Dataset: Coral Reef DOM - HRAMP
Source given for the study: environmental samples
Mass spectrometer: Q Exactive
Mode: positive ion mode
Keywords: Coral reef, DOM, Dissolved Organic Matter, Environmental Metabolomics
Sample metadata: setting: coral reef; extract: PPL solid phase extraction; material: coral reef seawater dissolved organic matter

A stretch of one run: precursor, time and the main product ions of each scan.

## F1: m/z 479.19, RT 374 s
mz = [81.0702, 93.0700, 95.0855, 105.0701, 107.0858, 109.0648, 109.1011, 119.0857, 123.0804, 133.1010, 145.1013, 147.0803, 149.0958, 157.1009, 161.0963, 165.0910, 171.1168, 173.0966, 219.1012, 253.1223, 383.1443, 383.1871, 397.1629, 415.1711, 443.1630, 461.1768, 461.2141, 479.1833];
intensity = [12, 10, 12, 10, 10, 15, 9, 13, 10, 9, 11, 9, 10, 10, 10, 9, 8, 11, 9, 8, 7, 9, 9, 6, 8, 12, 12, 100];

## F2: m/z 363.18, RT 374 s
mz = [87.0442, 109.0651, 119.0856, 121.1010, 145.1016, 155.0703, 157.1010, 159.1173, 171.1171, 197.1329, 211.1124, 211.1473, 215.1073, 217.1224, 225.1284, 239.1445, 257.1533, 271.1322, 285.1478, 299.1278, 299.1641, 303.1587, 317.1378, 317.1751, 327.1591, 345.1323, 345.1703, 363.1795];
intensity = [17, 11, 12, 12, 11, 12, 13, 14, 19, 14, 13, 11, 13, 11, 14, 12, 14, 13, 17, 16, 25, 31, 23, 21, 22, 21, 38, 100];

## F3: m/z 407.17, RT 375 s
mz = [81.0701, 95.0856, 107.0856, 109.0648, 135.0803, 145.1014, 159.1169, 171.1170, 197.1321, 227.1068, 241.1234, 269.1168, 269.1527, 283.1326, 297.1480, 301.1425, 311.1264, 325.1434, 325.1807, 329.1382, 343.1541, 343.1913, 371.1474, 371.1867, 375.1437, 389.1552, 389.2052, 407.1674];
intensity = [7, 7, 8, 8, 7, 7, 7, 9, 7, 7, 10, 8, 8, 11, 10, 8, 8, 9, 8, 11, 13, 10, 7, 11, 7, 21, 11, 100];

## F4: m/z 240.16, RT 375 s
mz = [107.0493, 117.0700, 119.0858, 159.1171, 163.0756, 177.0912, 205.1226, 222.1490, 240.1590];
intensity = [5, 4, 3, 33, 50, 5, 100, 9, 10];

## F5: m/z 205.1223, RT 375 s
mz = [87.0442, 91.0543, 101.0600, 105.0700, 107.0492, 117.0699, 119.0856, 131.0856, 135.0804, 145.1013, 147.0807, 159.1171, 163.0755, 177.0911, 205.1222];
intensity = [2, 6, 2, 5, 35, 24, 13, 7, 2, 6, 3, 71, 100, 12, 19];

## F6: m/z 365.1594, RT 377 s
mz = [107.0856, 109.0648, 119.0858, 133.1014, 143.0854, 145.1010, 157.1011, 159.1169, 171.1169, 185.1320, 199.1123, 213.1277, 227.1071, 241.1229, 255.1385, 259.1324, 261.1661, 273.1484, 283.1329, 287.1274, 301.1427, 301.1792, 319.1534, 329.1374, 329.1748, 347.1482, 347.1856, 365.1569];
intensity = [16, 13, 13, 12, 13, 13, 14, 12, 18, 12, 16, 16, 14, 16, 17, 15, 12, 16, 14, 15, 21, 16, 24, 15, 19, 33, 24, 100];

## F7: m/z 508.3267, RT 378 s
mz = [79.0544, 81.0338, 81.0704, 82.0655, 91.0543, 93.0700, 95.0493, 95.0856, 107.0856, 109.0650, 110.0965, 135.0805, 150.1279, 151.0758, 161.0967, 416.3160, 434.3269, 454.2955, 462.3219, 472.3059, 490.3165, 508.3274];
intensity = [1, 2, 2, 2, 1, 3, 1, 1, 2, 2, 54, 1, 2, 1, 1, 4, 11, 2, 1, 16, 50, 100];

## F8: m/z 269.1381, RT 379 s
mz = [81.0702, 93.0701, 105.0699, 107.0855, 121.0652, 121.1013, 123.0804, 131.0858, 135.0805, 145.1014, 149.0965, 159.0807, 163.0758, 163.1118, 167.0706, 177.0912, 191.1068, 195.1016, 205.1227, 209.1166, 211.1330, 219.1019, 223.1322, 233.1164, 237.1121, 251.1269, 251.1640, 269.1366];
intensity = [6, 6, 6, 7, 6, 6, 5, 6, 30, 6, 8, 7, 9, 7, 9, 9, 13, 100, 9, 11, 7, 7, 11, 6, 8, 21, 8, 37];

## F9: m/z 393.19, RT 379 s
mz = [97.0648, 145.1013, 161.0967, 171.1169, 173.0960, 183.1154, 187.1115, 209.1330, 215.1075, 227.1440, 241.1227, 245.1158, 255.1388, 269.1161, 269.1550, 283.1319, 287.1592, 301.1432, 311.1631, 315.1586, 329.1386, 329.1745, 357.1691, 361.1201, 361.1694, 375.1420, 375.1806, 393.1898];
intensity = [13, 14, 14, 16, 13, 12, 12, 14, 16, 13, 19, 13, 15, 13, 18, 14, 13, 20, 15, 16, 17, 27, 21, 13, 16, 26, 37, 100];

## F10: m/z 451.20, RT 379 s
mz = [81.0700, 95.0492, 95.0856, 107.0856, 119.0856, 121.0648, 121.1011, 123.0804, 145.1011, 149.0965, 157.1011, 159.1168, 161.0961, 177.0907, 185.0960, 211.1114, 327.1588, 341.1756, 355.1533, 369.1688, 373.1663, 387.1798, 405.2155, 415.1744, 419.1700, 433.1827, 447.3476, 451.2000];
intensity = [13, 14, 16, 20, 18, 13, 18, 14, 14, 13, 16, 14, 14, 14, 14, 17, 17, 16, 14, 16, 18, 18, 22, 15, 15, 31, 17, 100];

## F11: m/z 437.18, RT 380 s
mz = [93.0699, 105.0698, 107.0854, 119.0855, 123.0802, 145.1016, 151.0755, 157.1012, 159.1170, 171.1165, 177.0911, 215.1062, 245.1167, 313.1426, 327.1584, 331.1534, 345.1699, 355.1526, 359.1482, 373.1639, 375.1787, 391.1756, 401.1597, 401.1975, 405.1538, 419.1605, 419.2141, 437.1736];
intensity = [15, 11, 11, 12, 12, 10, 10, 12, 12, 10, 11, 11, 11, 12, 16, 12, 11, 10, 10, 15, 12, 11, 17, 12, 12, 17, 16, 100];

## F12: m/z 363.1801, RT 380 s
mz = [81.0702, 119.0859, 159.1170, 171.1172, 185.1328, 197.1325, 211.1480, 213.1278, 215.1071, 225.1281, 229.1221, 239.1432, 243.1380, 253.1593, 257.1533, 271.1371, 271.1677, 281.1532, 285.1482, 299.1276, 299.1634, 303.1586, 317.1382, 317.1748, 327.1589, 345.1327, 345.1706, 363.1796];
intensity = [13, 17, 33, 16, 11, 12, 12, 11, 13, 13, 13, 14, 11, 12, 18, 13, 17, 13, 14, 12, 31, 13, 13, 20, 28, 22, 40, 100];

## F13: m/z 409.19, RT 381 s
mz = [107.0856, 109.0649, 119.0858, 145.1014, 157.1011, 171.1170, 173.0963, 187.1125, 191.1063, 199.1118, 201.1275, 205.1226, 215.1069, 225.1281, 229.1225, 243.1379, 257.1540, 271.1325, 285.1482, 299.1281, 299.1640, 313.1429, 327.1586, 331.1538, 345.1702, 373.1652, 391.1719, 391.2130];
intensity = [32, 33, 35, 65, 32, 34, 60, 35, 39, 33, 30, 100, 38, 32, 45, 36, 33, 40, 49, 31, 39, 37, 48, 47, 67, 63, 75, 30];

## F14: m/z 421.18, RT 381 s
mz = [95.0858, 105.0700, 107.0857, 109.0650, 135.0804, 145.1012, 159.1170, 171.1171, 183.1170, 199.1117, 241.1227, 255.1380, 265.1585, 269.1528, 283.1332, 297.1486, 311.1635, 329.1378, 329.1751, 339.1593, 343.1540, 357.1697, 361.1654, 371.1477, 385.1626, 403.1736, 403.2150, 421.1836];
intensity = [7, 9, 8, 8, 7, 8, 7, 8, 8, 8, 7, 7, 8, 11, 9, 11, 9, 8, 8, 10, 10, 16, 7, 8, 12, 21, 7, 100];

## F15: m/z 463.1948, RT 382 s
mz = [95.0490, 95.0857, 105.0698, 109.0647, 111.0805, 119.0856, 121.1013, 123.0806, 135.1170, 159.0804, 161.0961, 177.0914, 183.1168, 225.1281, 229.1223, 231.1384, 241.1226, 279.1386, 339.1601, 353.1744, 367.1549, 385.1642, 401.1951, 403.1753, 445.1848, 445.2774, 447.3455, 463.1982];
intensity = [8, 9, 9, 11, 9, 10, 11, 10, 5, 10, 8, 9, 8, 10, 8, 8, 5, 9, 9, 5, 6, 9, 5, 5, 15, 5, 13, 100];

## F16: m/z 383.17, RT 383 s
mz = [95.0492, 119.0856, 123.0803, 133.1012, 135.0807, 145.1011, 157.1011, 171.1163, 175.1118, 189.0913, 199.1119, 213.1276, 217.1230, 227.1068, 241.1221, 245.1171, 259.1323, 273.1479, 277.1445, 287.1277, 301.1428, 305.1371, 319.1535, 333.1343, 347.1485, 347.1809, 365.1565, 383.1654];
intensity = [26, 31, 24, 25, 31, 30, 27, 24, 28, 29, 33, 27, 33, 25, 35, 32, 38, 29, 27, 32, 37, 37, 60, 26, 38, 26, 45, 100];

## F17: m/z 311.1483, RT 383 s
mz = [83.0493, 97.0648, 107.0856, 109.0648, 119.0855, 121.0648, 125.0596, 133.1011, 137.0598, 145.1012, 159.1170, 169.1011, 173.0960, 187.1118, 191.1066, 205.1224, 215.1070, 219.1024, 219.1381, 229.1222, 233.1173, 247.1331, 251.1270, 261.1122, 265.1432, 279.1202, 293.1385, 311.1480];
intensity = [13, 11, 8, 8, 6, 11, 9, 6, 8, 7, 11, 7, 11, 19, 15, 39, 19, 6, 7, 9, 72, 13, 11, 13, 100, 7, 13, 52];

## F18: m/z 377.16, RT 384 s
mz = [93.0701, 105.0699, 119.0855, 121.1011, 129.0548, 157.1014, 159.1171, 167.1435, 171.1171, 173.0961, 183.1168, 211.1118, 225.1281, 243.1376, 253.1227, 271.1344, 285.1485, 295.1321, 299.1268, 313.1428, 313.1792, 331.1534, 341.1379, 341.1751, 345.1315, 359.1480, 359.1864, 377.1573];
intensity = [8, 7, 9, 8, 8, 7, 21, 10, 10, 7, 10, 7, 8, 7, 9, 9, 12, 8, 9, 14, 10, 18, 12, 9, 7, 23, 16, 100];

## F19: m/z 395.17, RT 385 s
mz = [119.0855, 157.1015, 159.1170, 161.0967, 173.0963, 197.1324, 229.1225, 243.1384, 253.1230, 257.1533, 271.1323, 285.1111, 285.1483, 289.1428, 299.1272, 299.1638, 303.1584, 313.1429, 317.1387, 317.1754, 331.1538, 331.1906, 345.1347, 359.1490, 359.1853, 377.1594, 377.1981, 395.1677];
intensity = [16, 17, 16, 15, 19, 14, 18, 19, 14, 15, 28, 17, 25, 16, 22, 17, 17, 18, 22, 16, 26, 17, 15, 20, 17, 37, 15, 100];

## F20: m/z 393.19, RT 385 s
mz = [107.0855, 119.0856, 121.1011, 145.1019, 157.1014, 159.1169, 171.1166, 173.0959, 199.1119, 213.1278, 243.1378, 255.1385, 269.1533, 283.1320, 297.1486, 301.1423, 311.1631, 315.1216, 315.1584, 329.1381, 329.1747, 347.1513, 347.1803, 357.1705, 361.1264, 375.1362, 375.1822, 393.1895];
intensity = [13, 12, 13, 15, 16, 13, 13, 13, 12, 16, 12, 16, 18, 15, 15, 20, 14, 12, 18, 18, 29, 15, 15, 20, 16, 21, 32, 100];

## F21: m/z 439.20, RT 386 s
mz = [95.0856, 97.0648, 105.0699, 107.0857, 109.0649, 109.1012, 119.0856, 133.1011, 135.0806, 145.1012, 147.0807, 149.0963, 151.0757, 159.1172, 161.0963, 165.0913, 199.1120, 200.2008, 201.2043, 227.1069, 283.1321, 297.1482, 315.1581, 357.1686, 375.1806, 385.1646, 403.1766, 421.1825];
intensity = [67, 54, 66, 78, 62, 56, 65, 62, 64, 52, 55, 63, 53, 55, 54, 53, 55, 83, 100, 55, 66, 61, 51, 64, 62, 55, 81, 81];

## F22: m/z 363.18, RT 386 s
mz = [107.0854, 119.0859, 131.0855, 157.1018, 159.1173, 171.1165, 197.1324, 211.1120, 211.1484, 215.1078, 225.1277, 229.1227, 239.1434, 243.1380, 257.1174, 257.1550, 271.1342, 271.1675, 281.1531, 285.1485, 299.1273, 299.1635, 317.1380, 317.1747, 327.1585, 345.1321, 345.1710, 363.1792];
intensity = [9, 8, 8, 9, 8, 9, 10, 8, 7, 8, 10, 9, 9, 10, 8, 10, 11, 11, 10, 13, 8, 15, 12, 18, 17, 11, 30, 100];

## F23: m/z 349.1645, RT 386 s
mz = [119.0856, 145.1011, 157.1014, 159.1169, 171.1173, 173.0962, 183.1171, 197.1326, 211.1118, 215.1070, 225.1282, 229.1219, 239.1442, 241.1588, 243.1376, 257.1534, 271.1324, 285.1482, 285.1843, 287.1632, 289.1436, 303.1586, 313.1424, 313.1797, 317.1389, 331.1536, 331.1906, 349.1628];
intensity = [10, 11, 14, 9, 12, 9, 8, 8, 8, 8, 9, 9, 10, 8, 15, 18, 9, 25, 9, 9, 8, 25, 13, 10, 8, 34, 17, 100];

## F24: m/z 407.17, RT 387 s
mz = [105.0701, 109.0649, 119.0860, 121.1013, 133.1013, 145.1013, 157.1016, 183.1168, 255.1393, 283.1320, 283.1685, 287.1268, 297.1477, 301.1430, 311.1268, 311.1636, 315.1588, 329.1385, 343.1548, 343.1917, 345.1695, 361.1621, 371.1469, 371.1897, 375.1404, 389.1527, 389.2028, 407.1668];
intensity = [8, 8, 9, 7, 7, 10, 7, 7, 12, 9, 8, 7, 10, 10, 7, 7, 8, 9, 12, 9, 8, 11, 9, 10, 9, 18, 13, 100];

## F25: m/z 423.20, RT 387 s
mz = [95.0491, 95.0853, 107.0854, 109.0647, 121.0647, 133.1010, 135.0809, 171.1164, 173.0960, 185.1319, 211.1108, 213.1268, 217.1222, 229.1219, 239.1430, 241.1223, 281.1517, 299.1624, 327.1586, 341.1370, 341.1742, 345.1690, 359.1476, 359.1880, 387.1818, 405.1497, 405.1928, 423.2043];
intensity = [27, 26, 29, 30, 28, 26, 32, 29, 27, 26, 28, 26, 26, 27, 27, 27, 29, 29, 28, 27, 36, 30, 35, 38, 51, 32, 68, 100];

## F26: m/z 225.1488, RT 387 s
mz = [81.0702, 93.0699, 95.0493, 95.0858, 97.0650, 99.0445, 105.0701, 107.0857, 109.0649, 109.1012, 119.0856, 121.1013, 123.0806, 123.1171, 125.0600, 133.1011, 137.0963, 147.0806, 147.1170, 149.0964, 151.0755, 163.1120, 165.0913, 165.1276, 179.1066, 189.1274, 207.1381, 225.1485];
intensity = [4, 3, 3, 4, 14, 3, 5, 6, 100, 3, 7, 6, 8, 3, 8, 4, 3, 7, 5, 6, 10, 7, 7, 4, 4, 7, 14, 17];

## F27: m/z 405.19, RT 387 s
mz = [95.0857, 105.0701, 107.0858, 119.0859, 121.1015, 135.0806, 145.1014, 157.1011, 161.0598, 163.0755, 181.0861, 267.1382, 273.1117, 295.1695, 299.1632, 313.1785, 323.1644, 327.1578, 333.1350, 341.1751, 359.1487, 359.1877, 361.1638, 369.1663, 387.1372, 387.1802, 387.2320, 405.1898];
intensity = [7, 8, 7, 10, 9, 8, 10, 7, 7, 8, 14, 8, 11, 7, 9, 7, 9, 8, 8, 12, 7, 9, 7, 11, 11, 23, 8, 100];

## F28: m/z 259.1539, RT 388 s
mz = [79.0545, 81.0701, 83.0857, 93.0700, 97.1013, 107.0856, 109.1013, 111.0805, 117.0698, 125.0962, 135.0805, 143.1068, 153.0911, 157.1224, 171.1018, 185.1170, 189.1122, 203.1278, 259.1538];
intensity = [8, 7, 17, 7, 69, 28, 4, 3, 2, 100, 17, 3, 16, 5, 11, 2, 40, 37, 44];

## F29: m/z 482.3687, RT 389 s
mz = [84.0811, 86.0966, 88.0759, 89.0597, 102.0915, 114.0914, 123.0803, 132.1019, 146.1175, 156.1747, 182.1906, 184.2064, 200.2009, 244.2272, 288.2531, 341.1751, 355.1911, 376.3065, 383.1867, 401.1960, 420.3322, 429.1910, 447.1597, 447.2040, 447.3478, 464.3589, 465.2166, 482.3685];
intensity = [2, 2, 3, 2, 2, 2, 1, 2, 4, 2, 2, 2, 21, 40, 18, 1, 1, 10, 1, 1, 9, 2, 1, 2, 1, 5, 1, 100];

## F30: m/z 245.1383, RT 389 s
mz = [79.0546, 81.0701, 83.0492, 83.0857, 93.0701, 97.1013, 105.0695, 107.0856, 109.1010, 111.0799, 125.0962, 135.0806, 143.0852, 143.1061, 149.0957, 153.0911, 157.1006, 171.1009, 171.1160, 185.0958, 185.1326, 189.1122, 195.1006, 199.1109, 199.1480, 227.1078, 227.1277, 245.1371];
intensity = [9, 9, 6, 20, 8, 80, 5, 24, 4, 4, 100, 13, 5, 6, 4, 11, 6, 23, 10, 4, 9, 82, 4, 6, 5, 7, 51, 68];

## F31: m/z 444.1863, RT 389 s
mz = [85.0286, 141.0183, 145.1013, 159.0287, 173.0962, 191.1066, 205.1225, 219.1018, 391.1337, 409.1430, 426.1776];
intensity = [2, 11, 20, 4, 6, 3, 100, 6, 3, 5, 3];

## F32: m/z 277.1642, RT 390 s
mz = [79.0545, 81.0701, 83.0858, 91.0542, 93.0700, 97.1013, 107.0857, 109.1013, 111.0806, 117.0702, 125.0962, 135.0805, 143.1069, 153.0912, 157.1022, 157.1225, 171.1021, 185.1171, 189.1123, 203.1278, 217.1231, 227.1280, 245.1384, 259.1539];
intensity = [7, 4, 16, 2, 6, 68, 26, 3, 3, 2, 100, 23, 3, 20, 2, 8, 11, 4, 31, 63, 2, 25, 8, 47];

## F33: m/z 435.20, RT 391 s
mz = [81.0702, 107.0856, 109.0649, 109.1013, 119.0855, 121.1015, 123.0806, 133.1012, 135.0804, 157.1012, 159.0809, 161.0963, 225.1278, 269.1519, 297.1473, 311.1639, 325.1437, 325.1794, 329.1744, 339.1596, 343.1916, 353.1749, 371.1881, 373.1617, 381.1707, 399.1811, 403.1356, 417.1918];
intensity = [34, 36, 29, 36, 39, 36, 30, 29, 31, 38, 36, 32, 29, 28, 38, 40, 34, 36, 28, 30, 33, 44, 49, 42, 33, 55, 42, 100];

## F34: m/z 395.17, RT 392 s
mz = [109.0648, 145.1009, 147.0801, 157.1010, 161.0967, 173.0961, 197.1320, 215.1072, 229.1228, 243.1384, 253.1226, 257.1526, 271.1325, 285.1479, 299.1272, 299.1638, 313.1422, 313.1792, 317.1379, 331.1540, 331.1906, 335.1503, 359.1481, 359.1859, 363.1406, 377.1581, 377.1980, 395.1671];
intensity = [14, 12, 11, 11, 11, 13, 12, 11, 12, 18, 14, 11, 15, 13, 14, 17, 13, 12, 17, 19, 11, 11, 14, 15, 14, 30, 16, 100];

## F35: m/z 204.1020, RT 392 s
mz = [148.1121, 161.0837, 189.0785, 204.1020];
intensity = [4, 21, 100, 81];

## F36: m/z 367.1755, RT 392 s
mz = [81.0701, 83.0858, 85.0650, 97.0649, 99.0805, 115.0754, 117.0911, 119.0855, 143.1069, 145.1018, 155.1067, 157.1225, 159.1171, 173.0964, 175.1336, 215.1064, 215.1642, 229.1227, 233.1748, 243.1379, 257.1535, 271.1327, 285.1484, 289.1429, 303.1584, 331.1539, 349.1646, 367.1728];
intensity = [28, 10, 31, 12, 100, 9, 23, 6, 15, 6, 10, 26, 6, 6, 7, 6, 10, 7, 9, 7, 7, 7, 7, 8, 9, 7, 12, 32];

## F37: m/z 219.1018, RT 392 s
mz = [87.0443, 91.0543, 93.0701, 105.0700, 107.0492, 117.0698, 119.0858, 131.0857, 135.0805, 143.0859, 145.0654, 145.1014, 146.0728, 155.0858, 159.0809, 159.1173, 163.0755, 173.0963, 173.1303, 177.0907, 191.1068, 201.0911, 201.1278, 219.1019];
intensity = [1, 2, 1, 2, 4, 6, 3, 3, 2, 1, 1, 36, 1, 18, 3, 5, 51, 54, 2, 1, 34, 3, 2, 100];

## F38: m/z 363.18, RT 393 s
mz = [93.0698, 107.0859, 119.0856, 135.0806, 145.1013, 157.1018, 159.1170, 169.1011, 171.1167, 197.1328, 211.1118, 211.1476, 215.1074, 225.1279, 229.1218, 239.1422, 243.1380, 257.1544, 271.1668, 281.1531, 285.1483, 299.1633, 303.1588, 317.1742, 327.1590, 345.1316, 345.1696, 363.1792];
intensity = [10, 10, 11, 10, 10, 11, 10, 12, 11, 13, 12, 10, 12, 10, 10, 10, 14, 13, 11, 12, 15, 22, 12, 19, 17, 12, 35, 100];

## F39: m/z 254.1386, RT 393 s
mz = [117.0699, 145.1013, 163.0755, 173.0965, 190.1220, 191.1068, 219.1019, 237.1126, 254.1388];
intensity = [3, 19, 25, 9, 3, 100, 99, 2, 53];

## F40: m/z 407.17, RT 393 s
mz = [107.0856, 109.0650, 119.0856, 121.1015, 133.1012, 145.1015, 211.1118, 241.1217, 269.1528, 283.1324, 287.1271, 297.1487, 301.1434, 311.1273, 311.1636, 315.1601, 325.1431, 325.1800, 329.1383, 343.1544, 343.1913, 361.1647, 371.1476, 371.1866, 375.1400, 389.1509, 389.2016, 407.1669];
intensity = [8, 8, 9, 8, 9, 8, 8, 10, 9, 11, 7, 8, 9, 8, 10, 8, 8, 11, 11, 15, 12, 11, 9, 12, 11, 18, 18, 100];

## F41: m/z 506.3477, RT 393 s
mz = [79.0545, 91.0543, 93.0699, 95.0856, 105.0701, 107.0857, 119.0857, 121.1013, 123.0805, 133.1013, 135.1169, 161.1328, 179.1427, 187.1487, 310.2007, 488.3378, 506.3483];
intensity = [3, 3, 12, 3, 12, 12, 25, 100, 2, 12, 28, 22, 4, 2, 20, 34, 36];

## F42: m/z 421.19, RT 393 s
mz = [93.0701, 107.0854, 119.0857, 123.0804, 133.1012, 135.0804, 145.1012, 157.1014, 161.0962, 171.1167, 173.0958, 225.1272, 269.1532, 297.1477, 301.1428, 311.1641, 325.1436, 339.1595, 343.1541, 357.1696, 357.2073, 359.1834, 375.1790, 385.1620, 385.2031, 389.1572, 403.1711, 403.2141];
intensity = [34, 48, 37, 39, 50, 40, 51, 58, 36, 41, 38, 34, 49, 50, 34, 50, 36, 37, 48, 67, 35, 34, 46, 45, 37, 60, 100, 43];

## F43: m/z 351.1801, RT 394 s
mz = [93.0700, 95.0492, 95.0856, 109.0646, 119.0856, 133.1011, 145.1012, 159.1169, 171.1169, 185.1328, 199.1119, 213.1276, 217.1223, 231.1383, 241.1228, 241.1578, 245.1169, 245.1537, 259.1321, 269.1534, 273.1483, 287.1640, 305.1378, 305.1746, 315.1583, 333.1324, 333.1696, 351.1792];
intensity = [13, 16, 13, 13, 18, 14, 18, 16, 19, 13, 19, 15, 14, 14, 14, 13, 15, 15, 14, 16, 18, 27, 17, 19, 28, 16, 38, 100];

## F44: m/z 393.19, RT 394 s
mz = [95.0855, 107.0856, 109.0649, 119.0856, 133.1015, 135.0804, 145.1011, 149.0964, 157.1014, 171.1170, 187.1122, 213.1275, 229.1225, 255.1381, 297.1480, 301.1435, 311.1635, 315.1584, 329.1378, 329.1750, 347.1484, 347.1850, 357.1697, 361.1664, 375.1406, 375.1803, 375.2181, 393.1888];
intensity = [14, 12, 12, 12, 13, 13, 13, 12, 14, 11, 14, 15, 14, 16, 15, 13, 18, 16, 12, 21, 12, 12, 22, 16, 18, 36, 13, 100];

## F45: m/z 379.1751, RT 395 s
mz = [107.0855, 119.0860, 133.1014, 145.1011, 157.1015, 159.1174, 161.0964, 171.1171, 173.0960, 185.0967, 199.1122, 213.1276, 227.1068, 227.1436, 241.1223, 255.1378, 269.1537, 273.1495, 283.1328, 287.1640, 297.1476, 301.1425, 315.1585, 333.1702, 343.1542, 347.1497, 361.1644, 379.1732];
intensity = [9, 9, 8, 11, 13, 8, 8, 11, 8, 8, 9, 9, 8, 9, 9, 13, 11, 12, 10, 10, 14, 12, 20, 13, 13, 10, 26, 100];

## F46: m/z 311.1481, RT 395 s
mz = [81.0701, 83.0493, 97.0648, 107.0856, 109.0649, 119.0856, 121.1009, 125.0600, 137.0597, 145.1013, 159.1172, 169.1015, 173.0963, 177.1275, 187.1117, 191.1067, 205.1225, 215.1068, 219.1383, 233.1173, 247.1330, 251.1275, 261.1125, 265.1431, 275.1284, 279.1214, 293.1380, 311.1475];
intensity = [7, 13, 12, 8, 11, 8, 7, 9, 7, 9, 10, 7, 12, 8, 22, 15, 45, 19, 8, 84, 14, 11, 13, 100, 7, 11, 14, 48];

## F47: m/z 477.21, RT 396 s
mz = [81.0703, 93.0701, 95.0494, 95.0856, 97.0651, 105.0699, 107.0857, 109.0648, 111.0802, 119.0858, 123.0810, 133.1015, 135.0804, 143.0860, 145.1014, 157.1012, 173.0958, 177.0916, 187.1124, 199.1117, 201.0912, 281.1519, 367.1914, 413.1990, 431.2105, 441.1901, 445.1843, 459.1961];
intensity = [66, 73, 58, 39, 66, 78, 37, 84, 37, 62, 66, 90, 63, 38, 66, 66, 36, 36, 64, 34, 40, 39, 35, 62, 33, 34, 79, 100];

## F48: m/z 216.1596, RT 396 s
mz = [79.0545, 81.0701, 93.0700, 95.0857, 97.0650, 97.1013, 107.0857, 111.1169, 121.1013, 131.0858, 138.1278, 139.1119, 142.1228, 149.0962, 156.1385, 166.1227, 167.1073, 171.1385, 184.1333, 185.1170];
intensity = [3, 7, 7, 4, 4, 6, 4, 4, 40, 4, 13, 36, 11, 10, 10, 6, 3, 2, 100, 2];

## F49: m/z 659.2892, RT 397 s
mz = [85.0650, 95.0856, 105.0698, 107.0855, 111.0806, 119.0855, 121.1015, 133.1010, 145.1013, 159.1170, 193.0836, 315.1927, 439.2818, 457.2922, 499.3036, 517.3137, 547.3069, 659.2808];
intensity = [12, 4, 3, 4, 2, 5, 4, 5, 5, 2, 5, 4, 21, 20, 29, 100, 4, 12];

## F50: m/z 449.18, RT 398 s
mz = [93.0699, 95.0493, 95.0855, 107.0856, 109.0649, 109.1013, 121.0652, 121.1013, 123.0804, 131.0856, 133.1013, 135.0803, 145.1014, 147.1166, 157.1019, 177.0913, 189.0909, 201.0913, 265.1219, 273.1112, 353.1755, 357.1693, 385.2028, 413.1997, 417.1912, 431.1664, 431.2166, 447.3477];
intensity = [72, 51, 58, 65, 51, 55, 54, 51, 59, 53, 58, 51, 61, 48, 56, 48, 52, 56, 48, 100, 51, 51, 78, 50, 60, 83, 97, 60];

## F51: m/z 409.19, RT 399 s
mz = [81.0702, 95.0492, 105.0700, 107.0854, 109.0649, 119.0857, 121.1011, 133.1013, 135.0805, 145.1013, 161.0969, 173.0959, 199.1115, 243.1377, 267.1376, 271.1689, 285.1482, 299.1640, 303.1577, 313.1429, 327.1587, 331.1544, 345.1698, 363.1809, 365.1960, 373.1599, 377.1591, 391.1728];
intensity = [44, 51, 46, 43, 52, 43, 44, 54, 44, 62, 56, 43, 45, 50, 46, 43, 49, 52, 54, 60, 74, 57, 97, 47, 79, 68, 42, 100];
